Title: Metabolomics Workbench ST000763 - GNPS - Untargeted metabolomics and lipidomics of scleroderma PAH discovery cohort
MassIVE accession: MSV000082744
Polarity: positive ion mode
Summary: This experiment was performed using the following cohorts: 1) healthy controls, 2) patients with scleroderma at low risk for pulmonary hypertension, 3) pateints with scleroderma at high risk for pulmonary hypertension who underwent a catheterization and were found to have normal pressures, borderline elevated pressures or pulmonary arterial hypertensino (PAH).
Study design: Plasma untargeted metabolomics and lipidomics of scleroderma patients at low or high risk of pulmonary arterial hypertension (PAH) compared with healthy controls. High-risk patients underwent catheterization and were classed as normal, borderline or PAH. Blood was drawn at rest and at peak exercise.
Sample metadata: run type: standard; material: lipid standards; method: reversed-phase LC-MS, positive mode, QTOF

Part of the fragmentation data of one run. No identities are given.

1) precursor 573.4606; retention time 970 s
MZ	59.0624	513.1891	573.4655
relative abundance	17	5	100

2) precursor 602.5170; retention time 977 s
MZ	88.0778	88.1131	525.2056	525.2303	537.2449	537.2695	602.5213
relative abundance	12	51	2	5	5	3	100

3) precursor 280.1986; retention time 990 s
MZ	98.9764	99.9796	149.0244	150.0268	158.0129	158.9967	159.0334	159.9071	160.0023	160.0365	160.9891	201.0461	202.0494	219.0557	219.9609	220.0269	220.0575	220.0942	220.9154	238.1537	263.1572	280.2010
relative abundance	100	30	27	32	7	43	37	6	36	28	8	21	45	6	12	11	18	13	5	7	7	25

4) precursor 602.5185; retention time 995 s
MZ	88.0772	88.1136	525.2126	525.2317	602.5158
relative abundance	15	55	4	2	100

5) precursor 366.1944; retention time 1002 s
MZ	80.9509	88.1134	201.0478	263.0181	279.0949	286.8967
relative abundance	6	31	8	16	100	4

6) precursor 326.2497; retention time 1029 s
MZ	88.0789	88.1132	104.9948	107.9672	181.0167	222.0412	265.9589	265.9893	266.0019	266.0259	266.9890	309.2296
relative abundance	9	97	20	51	73	22	100	60	12	16	16	86

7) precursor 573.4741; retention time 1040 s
MZ	59.0622	513.2321	573.4670
relative abundance	18	5	100

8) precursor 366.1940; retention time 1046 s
MZ	88.1135	201.0418	261.9989	263.0096	279.0929	296.9035	305.9403	314.9166	331.9507	348.9801
relative abundance	29	13	4	4	100	4	4	8	9	9

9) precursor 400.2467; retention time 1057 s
MZ	74.0986	88.0782	88.1125	128.9493	128.9561	220.9171	227.0224	256.9603	256.9795	279.9329	295.9674	339.9290	339.9731	382.9209	383.2317	383.2793	400.2454
relative abundance	18	14	100	2	5	18	3	14	14	8	4	6	51	4	6	8	76

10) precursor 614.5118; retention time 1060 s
MZ	83.0876	100.1130	238.9741	252.9834	267.0004	281.0147	295.0272	309.0425	309.0831	549.3265	563.3484	579.3781	597.3943	597.4601	597.4791	614.5134
relative abundance	1	20	1	4	3	12	5	1	1	4	9	13	8	2	1	100

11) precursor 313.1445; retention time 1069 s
MZ	91.0568	105.0307	128.9553	149.0243	164.9230	205.0873	269.0443	313.1480
relative abundance	94	10	9	100	6	52	3	57

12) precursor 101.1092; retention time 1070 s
MZ	55.0567	56.0609	59.0629	60.0510	84.0887	84.1130	101.1114
relative abundance	22	25	43	4	28	3	100

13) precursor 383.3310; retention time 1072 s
MZ	81.0732	88.1109	121.0652	158.9017	158.9620	164.9193	218.9574	284.8633	296.1967	383.3305
relative abundance	1	8	1	12	4	10	19	4	15	100

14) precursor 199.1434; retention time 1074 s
MZ	98.9623	98.9717	157.0968	157.9743	158.0110	199.1456
relative abundance	22	6	7	100	7	21

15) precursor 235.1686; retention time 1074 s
MZ	57.0737	128.9534	179.1099	217.1114	235.1668
relative abundance	7	21	19	3	100

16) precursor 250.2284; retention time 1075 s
MZ	100.1120	124.0828	124.0889	124.0948	164.9153	164.9238	166.1311	208.1780	250.2270
relative abundance	18	27	17	3	12	11	72	32	100

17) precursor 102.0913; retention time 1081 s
MZ	57.0692	58.0681	60.0474	60.0832	72.0836	74.0994	102.0935
relative abundance	3	8	98	26	4	9	100

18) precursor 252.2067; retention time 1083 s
MZ	108.0560	109.0434	126.0656	126.0749	133.0942	150.0229	151.0948	168.1114	168.1201	210.1232	210.1620	235.1677	252.2064
relative abundance	3	5	41	9	11	3	24	27	16	20	26	35	100

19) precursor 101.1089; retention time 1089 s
MZ	54.0457	55.0574	56.0607	59.0638	60.0475	82.9983	83.0857	84.0897	101.1109
relative abundance	1	11	21	31	2	4	1	24	100

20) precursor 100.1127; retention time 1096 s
MZ	53.0426	55.0576	83.0873	100.1145
relative abundance	4	100	77	74

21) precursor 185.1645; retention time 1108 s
MZ	58.0694	59.0619	83.9999	84.0837	102.0102	102.9708	125.0191	143.0485	143.1177	143.9928	144.0504	185.1670
relative abundance	4	24	65	43	24	37	29	25	25	6	38	100

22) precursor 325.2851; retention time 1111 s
MZ	88.1142	88.1213	177.0042	178.9483	180.1767	202.0582	208.1714	220.9731	223.1085	226.1830	238.1585	264.9465	280.1047	283.1721	308.2467	308.2615	325.2886
relative abundance	5	1	7	5	13	4	26	6	15	8	8	9	9	4	2	2	100
